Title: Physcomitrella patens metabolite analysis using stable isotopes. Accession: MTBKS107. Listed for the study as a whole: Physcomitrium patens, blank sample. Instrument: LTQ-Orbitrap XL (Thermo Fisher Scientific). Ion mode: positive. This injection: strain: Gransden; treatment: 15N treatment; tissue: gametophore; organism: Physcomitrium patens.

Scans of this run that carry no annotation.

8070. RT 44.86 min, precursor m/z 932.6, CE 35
#Ion m/z	norm. int.
313.2	31
335.3	11
452.4	5
473.1	4
483.4	6
503.3	5
573.5	41
590.5	8
591.3	100
611.9	7
653.2	6
663.3	5
669.7	6
674.5	6
747.9	7
749.4	7
755.5	10
786.8	5
818.1	6
828.5	7
832.6	6
834.4	6
860.8	6
888.4	12
895.7	20
903.6	9
913.6	30
914.8	33

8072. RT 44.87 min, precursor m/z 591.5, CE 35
#Ion m/z	norm. int.
243.2	8
261.2	33
262.3	4
279.3	4
299.3	2
313.3	81
314.4	9
317.3	15
318.3	3
335.3	72
336.4	7
499.7	2
533.3	32
572.8	14
573.5	100
574.4	25

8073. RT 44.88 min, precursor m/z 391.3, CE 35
#Ion m/z	norm. int.
149.1	14
209.2	12
211.2	10
223.1	9
233.2	12
235.2	12
237.2	10
247.1	10
251.2	13
253.2	10
263.2	11
269.2	11
275.3	13
277.2	12
279.1	14
282.3	16
289.3	10
291.2	13
293.3	9
295.3	19
299.2	14
307.3	10
317.2	13
335.3	20
345.3	11
355.4	16
363.2	17
373.2	100

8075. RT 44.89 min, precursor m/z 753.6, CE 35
#Ion m/z	norm. int.
313.4	14
323.2	7
497.3	8
527.6	6
547.5	6
578.4	7
591.5	12
610.6	15
611.3	17
612.5	22
621.7	9
637.4	11
657.7	17
675.2	20
691.5	7
699.5	14
705.2	9
708.0	7
709.4	14
712.3	6
716.7	10
717.6	27
721.1	30
732.1	6
734.5	17
735.3	100
735.9	7
744.8	7

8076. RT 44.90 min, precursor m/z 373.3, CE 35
#Ion m/z	norm. int.
157.2	22
173.1	19
183.3	18
197.2	19
209.1	19
211.2	22
221.2	19
223.3	22
225.1	18
235.0	26
237.3	17
249.3	16
251.2	41
253.2	20
261.2	19
263.2	36
265.2	30
275.3	30
277.2	45
289.3	30
299.2	25
303.1	22
314.3	20
317.3	42
329.3	20
345.3	47
355.2	100
357.1	74

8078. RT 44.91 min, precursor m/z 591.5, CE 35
#Ion m/z	norm. int.
243.3	11
261.3	33
262.4	2
279.3	4
299.4	2
311.4	3
313.4	77
314.4	4
317.3	14
335.2	73
336.3	5
499.5	2
533.3	30
572.7	18
573.5	100
574.4	11

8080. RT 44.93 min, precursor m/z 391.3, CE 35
#Ion m/z	norm. int.
149.1	20
157.2	8
159.2	8
171.2	8
197.2	8
209.2	9
233.2	10
235.3	8
237.2	8
251.1	12
261.2	10
263.2	10
265.3	8
277.3	13
279.1	11
282.2	14
289.3	10
291.3	10
293.3	10
295.2	17
299.1	13
307.3	8
317.3	10
335.2	18
345.2	11
355.4	10
363.3	11
373.2	100

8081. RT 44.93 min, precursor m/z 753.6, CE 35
#Ion m/z	norm. int.
269.3	3
289.3	7
313.3	7
387.0	4
405.2	6
447.0	4
461.3	5
479.0	3
497.3	3
537.0	6
573.6	4
590.9	15
593.6	4
610.5	6
611.2	6
612.5	18
633.4	3
657.3	4
671.3	4
675.4	18
699.3	10
706.9	6
708.5	5
717.5	4
721.1	11
735.3	100
736.2	4
744.4	5

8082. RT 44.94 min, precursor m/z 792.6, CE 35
#Ion m/z	norm. int.
287.3	4
309.2	29
311.2	6
359.2	3
389.5	3
402.9	3
437.2	5
520.3	2
529.7	3
534.5	5
535.5	3
595.5	11
608.3	4
613.4	100
650.1	14
651.4	29
671.3	3
690.5	6
691.5	13
692.5	30
707.9	5
735.7	4
756.4	8
757.2	22
760.3	8
773.4	4
774.4	78
775.5	8

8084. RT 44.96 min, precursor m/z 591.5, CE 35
#Ion m/z	norm. int.
243.4	9
261.2	35
262.3	3
279.2	3
313.3	77
314.3	6
317.3	13
318.3	2
335.3	67
336.3	6
533.4	30
573.4	100
574.4	14

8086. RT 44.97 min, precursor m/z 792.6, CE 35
#Ion m/z	norm. int.
309.3	42
341.1	7
361.4	6
478.2	5
521.1	6
535.2	5
539.4	7
595.4	31
613.4	100
617.4	6
619.4	11
630.4	5
633.0	8
650.3	10
651.4	20
652.6	8
688.9	4
691.4	20
692.4	42
694.4	5
697.4	4
710.7	9
729.5	4
756.3	8
760.4	17
773.6	20
774.5	90
775.5	5

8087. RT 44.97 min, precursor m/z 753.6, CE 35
#Ion m/z	norm. int.
261.3	6
289.4	12
313.2	8
335.2	6
369.3	8
405.3	11
423.0	6
443.4	6
461.1	10
497.5	10
573.4	12
579.5	8
591.2	13
610.5	8
611.4	7
612.2	18
626.6	6
633.1	7
654.9	8
662.3	6
675.3	14
693.2	6
698.6	7
699.7	9
717.1	17
721.3	25
734.7	24
735.4	100

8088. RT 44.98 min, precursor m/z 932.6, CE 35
#Ion m/z	norm. int.
313.3	18
316.3	6
324.9	4
335.4	22
473.7	13
498.6	5
573.1	17
573.8	13
590.4	8
591.2	100
645.8	6
665.4	7
667.5	6
697.6	7
734.9	9
735.5	5
758.2	4
766.6	5
770.3	20
787.4	5
794.7	10
833.5	6
870.8	5
873.3	11
888.0	12
913.4	28
914.5	24
915.6	6

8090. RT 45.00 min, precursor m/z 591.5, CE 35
#Ion m/z	norm. int.
187.2	2
243.3	11
261.2	41
262.3	3
279.3	5
299.4	2
311.3	3
313.3	96
314.4	6
317.3	18
318.4	2
335.3	76
336.3	4
499.5	3
533.3	40
572.8	17
573.5	100
574.4	13

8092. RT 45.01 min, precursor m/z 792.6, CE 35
#Ion m/z	norm. int.
240.3	4
282.7	4
309.4	25
354.4	5
361.3	11
487.1	4
521.4	4
538.8	7
595.4	11
613.5	100
618.8	5
619.6	5
630.6	6
650.5	9
651.6	26
676.5	4
681.6	4
689.3	4
691.4	10
692.4	38
732.2	6
739.2	4
756.6	19
757.3	4
760.4	9
773.3	7
774.4	60
775.3	4

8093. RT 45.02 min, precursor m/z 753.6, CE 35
#Ion m/z	norm. int.
289.3	8
313.2	13
316.4	6
351.4	7
365.3	5
391.4	6
419.3	6
443.5	7
497.3	17
500.4	6
509.5	6
513.4	7
574.6	5
579.7	5
591.1	24
597.3	11
612.5	19
617.3	5
674.9	8
693.5	11
699.1	11
699.8	6
709.4	6
717.0	11
721.0	7
721.6	8
734.5	21
735.4	100

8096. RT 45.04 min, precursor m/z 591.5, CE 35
#Ion m/z	norm. int.
243.4	10
261.2	38
262.3	4
279.2	4
299.2	3
311.4	4
313.3	92
314.4	8
317.2	16
318.3	2
335.3	77
336.3	8
533.3	39
572.9	20
573.5	100
574.4	25

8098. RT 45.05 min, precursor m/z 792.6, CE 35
#Ion m/z	norm. int.
287.3	8
309.3	28
322.6	3
361.3	4
469.1	2
493.8	3
521.4	6
523.3	3
595.5	11
602.4	5
613.4	100
619.5	5
630.6	3
633.4	4
650.4	11
651.4	13
652.4	3
656.3	3
687.2	3
689.5	3
691.2	15
692.3	23
728.6	3
756.5	14
760.1	13
773.6	13
774.4	56
775.8	3

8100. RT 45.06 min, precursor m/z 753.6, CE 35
#Ion m/z	norm. int.
289.6	5
290.9	6
335.4	7
399.2	7
419.2	7
441.2	7
479.3	7
497.3	6
509.1	10
521.6	6
580.2	6
591.4	19
611.3	11
612.5	15
613.9	9
615.3	6
631.4	7
655.4	5
657.6	8
671.7	5
675.1	8
675.7	14
699.4	25
707.9	12
717.5	12
721.3	6
734.8	35
735.5	100

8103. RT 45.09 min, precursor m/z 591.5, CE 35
#Ion m/z	norm. int.
243.3	8
261.3	32
279.3	5
299.3	2
313.3	76
317.3	16
335.3	67
573.4	100

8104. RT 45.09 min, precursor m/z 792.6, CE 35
#Ion m/z	norm. int.
287.2	4
309.4	22
311.5	3
361.2	5
451.6	3
496.3	4
521.6	4
524.1	3
577.2	3
595.4	15
613.4	100
618.6	3
630.5	3
631.5	3
635.2	3
649.6	9
650.5	9
651.5	14
652.4	5
691.4	12
692.4	21
711.3	5
739.2	6
743.1	6
756.5	19
757.5	17
760.4	19
774.4	76

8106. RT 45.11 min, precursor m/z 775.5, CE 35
#Ion m/z	norm. int.
249.2	6
284.2	4
309.4	6
350.6	4
397.3	4
433.6	4
487.3	7
496.4	6
505.4	5
519.5	5
523.2	7
595.2	9
612.1	4
613.5	100
616.5	4
633.0	5
681.8	5
683.4	4
691.6	4
697.4	15
701.6	15
703.5	6
721.3	11
722.0	5
739.5	50
743.1	6
756.7	12
757.3	91

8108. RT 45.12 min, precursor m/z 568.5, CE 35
#Ion m/z	norm. int.
311.3	8
368.4	100
369.4	23
394.4	3
476.3	2
549.3	4

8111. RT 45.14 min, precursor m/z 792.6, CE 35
#Ion m/z	norm. int.
293.4	4
309.4	39
361.2	14
405.2	5
437.9	7
469.6	6
497.6	6
525.4	4
553.3	4
577.3	4
595.5	14
608.5	4
613.3	100
614.0	8
630.5	6
648.8	6
650.4	15
651.5	11
687.2	5
691.5	16
692.4	23
756.5	12
757.2	16
757.9	5
760.6	15
772.3	5
774.3	82
779.3	8

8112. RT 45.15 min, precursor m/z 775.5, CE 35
#Ion m/z	norm. int.
231.1	6
281.4	10
305.1	7
309.2	6
429.5	7
431.4	11
453.4	6
463.4	6
469.1	15
475.3	7
507.5	5
515.4	10
529.5	5
539.8	11
549.2	6
556.6	6
586.5	5
595.4	10
611.5	10
613.3	89
655.7	10
663.3	7
664.9	9
697.5	7
703.4	12
721.5	21
739.5	42
757.3	100

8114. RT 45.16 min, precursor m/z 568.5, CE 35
#Ion m/z	norm. int.
311.3	9
368.4	100
369.4	23
394.4	2
476.3	3

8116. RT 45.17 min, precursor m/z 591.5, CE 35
#Ion m/z	norm. int.
243.2	9
261.2	32
279.4	3
313.3	69
317.4	15
335.3	55
573.4	100

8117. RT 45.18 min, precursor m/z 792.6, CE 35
#Ion m/z	norm. int.
309.3	25
311.2	3
361.2	5
400.9	3
445.4	6
471.5	4
497.4	3
515.3	3
594.9	5
595.7	12
613.4	100
630.4	6
634.5	3
650.5	5
651.5	10
691.0	11
692.1	15
737.6	3
739.5	3
748.6	3
756.2	4
757.3	17
760.5	7
762.8	5
768.8	3
773.8	21
774.6	46
775.3	3

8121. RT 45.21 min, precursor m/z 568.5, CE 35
#Ion m/z	norm. int.
311.3	8
368.4	100
394.5	2
476.2	4

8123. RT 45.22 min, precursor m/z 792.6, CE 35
#Ion m/z	norm. int.
287.2	6
309.2	28
361.4	18
514.4	7
579.4	8
595.2	19
613.5	100
647.4	10
648.5	10
651.1	8
651.8	15
667.0	6
676.6	12
690.8	7
691.8	20
692.6	20
735.3	8
737.4	5
747.6	9
756.6	17
760.0	7
760.6	5
763.4	6
773.7	18
774.4	64
775.7	12
779.8	6
781.1	8

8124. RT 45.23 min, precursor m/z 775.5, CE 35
#Ion m/z	norm. int.
252.7	3
309.1	3
361.3	3
435.4	3
453.5	5
521.3	10
523.2	5
539.4	5
556.4	4
595.5	8
599.5	3
611.6	3
613.5	100
631.2	4
633.5	3
634.6	6
677.6	7
688.2	9
694.0	6
697.1	4
703.5	5
716.1	3
721.3	39
739.5	26
743.0	8
743.7	5
757.3	98
758.3	7

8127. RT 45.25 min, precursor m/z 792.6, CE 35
#Ion m/z	norm. int.
287.4	7
309.3	37
359.2	4
361.4	6
431.3	5
473.4	5
521.7	4
581.5	4
595.4	21
606.8	7
613.6	100
615.4	4
618.9	4
647.3	10
648.4	6
649.1	5
650.3	10
651.4	12
674.7	5
691.3	16
692.3	21
735.4	10
742.4	6
756.5	6
757.3	10
760.4	13
774.3	76
775.5	8

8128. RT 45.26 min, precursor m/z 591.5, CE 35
#Ion m/z	norm. int.
243.2	7
261.2	32
279.4	3
299.3	2
313.4	67
317.3	16
335.3	58
498.9	2
573.4	100

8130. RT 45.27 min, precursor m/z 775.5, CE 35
#Ion m/z	norm. int.
299.5	7
365.3	7
391.4	5
395.4	5
501.4	4
518.2	5
522.8	5
541.2	8
591.8	5
595.6	7
612.9	11
613.5	88
625.4	5
627.6	5
629.6	5
637.6	6
647.5	5
679.7	12
691.6	8
697.3	10
703.6	10
721.5	16
731.7	6
739.3	28
743.6	9
744.4	5
757.3	100
758.8	4

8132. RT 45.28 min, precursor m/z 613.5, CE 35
#Ion m/z	norm. int.
267.2	4
269.5	4
285.2	6
287.3	13
309.4	12
311.3	5
333.3	3
359.2	5
361.3	5
363.3	3
447.3	4
461.4	4
463.4	3
475.4	4
487.5	3
501.4	4
502.4	3
503.5	12
504.5	5
515.3	6
521.4	35
522.5	14
529.5	7
539.5	6
540.5	5
577.4	6
595.4	100
596.5	39

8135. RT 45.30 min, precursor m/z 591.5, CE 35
#Ion m/z	norm. int.
243.3	6
261.3	36
299.2	3
313.4	68
317.3	15
335.4	60
499.5	3
517.4	2
573.4	100

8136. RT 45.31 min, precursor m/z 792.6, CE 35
#Ion m/z	norm. int.
287.3	13
309.3	45
361.4	9
566.3	7
595.5	20
612.9	11
613.6	100
630.5	8
647.5	13
648.5	9
651.2	18
652.5	17
656.3	8
690.5	6
691.5	20
692.4	20
697.7	6
702.1	12
735.3	23
736.4	14
738.4	7
757.2	14
763.2	7
773.8	25
774.5	42
775.3	12
776.0	7
779.7	7

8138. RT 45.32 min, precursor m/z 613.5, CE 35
#Ion m/z	norm. int.
267.3	4
269.3	5
285.3	9
287.2	14
309.3	15
311.3	5
359.1	4
361.4	6
377.3	3
423.4	3
437.2	3
487.4	4
489.5	4
501.4	5
502.7	3
503.4	9
504.4	5
515.3	7
521.4	40
522.5	18
529.5	6
539.5	10
540.4	4
557.5	3
577.5	5
593.8	5
595.4	100
596.5	38

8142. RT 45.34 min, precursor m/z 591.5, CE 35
#Ion m/z	norm. int.
243.3	9
261.3	33
279.2	3
299.3	3
313.3	68
317.4	16
335.3	60
499.5	3
573.4	100

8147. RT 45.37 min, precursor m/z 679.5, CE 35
#Ion m/z	norm. int.
364.4	10
403.1	16
422.5	15
423.4	49
424.3	23
425.4	24
442.4	13
462.1	10
463.5	12
469.9	11
479.8	17
480.6	13
481.5	14
490.3	10
496.2	11
497.4	60
498.5	38
499.4	27
521.2	12
539.5	15
563.6	15
600.4	11
609.9	16
612.3	17
637.3	22
644.4	13
662.4	29
663.5	100

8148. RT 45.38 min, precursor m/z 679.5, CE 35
#Ion m/z	norm. int.
239.3	12
281.3	25
306.3	12
318.3	15
339.2	14
397.4	12
422.3	30
423.4	100
424.4	44
478.3	15
479.5	23
480.4	35
496.3	49
497.2	59
498.2	47
517.5	18
538.3	12
539.1	12
550.6	11
555.5	14
610.2	14
611.2	30
622.5	21
634.3	17
636.5	29
645.8	12
661.5	57
662.5	92

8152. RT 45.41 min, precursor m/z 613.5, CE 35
#Ion m/z	norm. int.
259.3	3
267.4	3
269.3	6
285.2	7
287.3	14
309.3	12
311.3	4
359.4	4
361.4	6
419.4	2
423.4	3
437.5	3
447.4	3
449.3	3
461.3	2
475.4	5
485.4	3
487.4	3
497.4	3
501.4	5
503.4	12
515.5	5
521.4	37
529.4	8
539.4	13
557.4	3
577.4	5
595.4	100

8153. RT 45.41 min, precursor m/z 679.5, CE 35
#Ion m/z	norm. int.
339.3	16
363.6	12
365.3	11
422.3	38
423.2	34
424.3	57
425.3	19
441.0	21
441.9	16
450.9	11
479.7	27
480.4	26
496.6	45
497.6	92
498.3	61
499.4	27
518.5	13
521.4	23
567.1	16
612.5	18
620.6	20
636.6	15
637.4	19
645.5	20
649.5	17
662.7	100
663.5	72
672.0	15

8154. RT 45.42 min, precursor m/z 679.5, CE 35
#Ion m/z	norm. int.
335.3	17
345.3	12
422.3	33
423.4	76
424.3	12
438.3	12
441.2	44
442.1	31
450.3	23
479.4	33
480.5	50
496.3	27
497.4	89
498.0	13
498.6	53
518.1	17
538.4	32
561.9	13
580.8	15
610.5	15
611.4	34
623.0	13
631.1	21
635.5	40
644.1	23
648.2	18
661.4	60
662.4	100

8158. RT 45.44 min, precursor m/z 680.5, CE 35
#Ion m/z	norm. int.
237.2	11
280.7	12
397.2	10
399.2	10
413.6	10
422.2	65
423.2	95
424.4	41
441.3	11
478.1	12
479.4	27
480.6	35
496.4	63
497.5	100
498.4	35
518.5	11
547.6	13
579.0	10
612.2	10
616.8	14
621.5	13
632.4	12
634.3	14
635.4	20
643.3	11
648.4	12
661.3	81
662.5	66

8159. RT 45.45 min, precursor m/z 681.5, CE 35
#Ion m/z	norm. int.
293.1	12
361.6	13
422.5	48
423.3	36
424.3	65
425.2	44
440.4	20
441.3	19
466.5	12
478.4	18
480.3	50
481.4	30
496.3	14
497.5	56
498.4	100
499.4	41
521.2	19
599.1	25
600.2	15
612.5	20
621.2	21
624.5	16
635.9	17
644.5	12
652.9	14
661.7	30
662.6	23
663.4	78

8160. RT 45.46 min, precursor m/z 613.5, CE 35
#Ion m/z	norm. int.
267.3	3
269.4	4
285.3	6
287.3	11
299.3	2
309.3	10
311.4	5
359.4	3
361.3	4
365.5	2
405.3	3
409.4	3
423.4	3
431.4	2
437.5	2
445.4	2
461.5	2
475.3	3
501.5	5
503.4	10
511.4	3
515.4	4
521.4	38
529.5	8
539.4	9
567.5	2
577.6	4
595.4	100

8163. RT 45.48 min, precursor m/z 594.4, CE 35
#Ion m/z	norm. int.
184.1	100
533.3	12
534.3	27
535.3	19
575.5	3

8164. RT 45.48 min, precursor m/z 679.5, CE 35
#Ion m/z	norm. int.
351.5	16
393.5	16
423.5	38
424.4	61
437.2	12
448.9	8
479.7	8
480.5	29
481.5	50
497.5	37
498.4	100
499.6	28
521.5	10
523.8	10
578.8	11
588.2	8
594.2	27
604.0	9
607.5	15
612.0	9
636.7	15
637.6	9
644.5	8
645.3	17
650.2	12
651.4	9
662.5	48
663.3	77

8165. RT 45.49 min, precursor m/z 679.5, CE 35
#Ion m/z	norm. int.
225.1	8
335.3	8
397.2	13
422.3	37
423.3	82
424.1	37
440.2	16
441.4	18
478.3	8
479.5	56
480.3	23
496.5	52
497.4	100
498.5	59
517.3	14
565.5	11
593.7	11
599.6	8
611.4	11
620.8	10
633.5	20
636.5	10
643.6	15
644.4	16
647.3	13
661.4	83
662.5	80
663.6	10

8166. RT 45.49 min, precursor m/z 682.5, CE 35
#Ion m/z	norm. int.
282.3	10
351.3	16
363.4	10
422.3	21
423.3	16
424.3	61
425.2	36
432.4	8
436.4	12
442.2	8
479.8	8
480.4	11
481.4	16
494.3	9
497.3	9
498.4	30
499.5	68
500.4	18
546.6	11
548.0	8
583.7	12
584.5	13
594.4	19
610.3	8
612.3	16
629.6	10
646.2	18
664.3	100
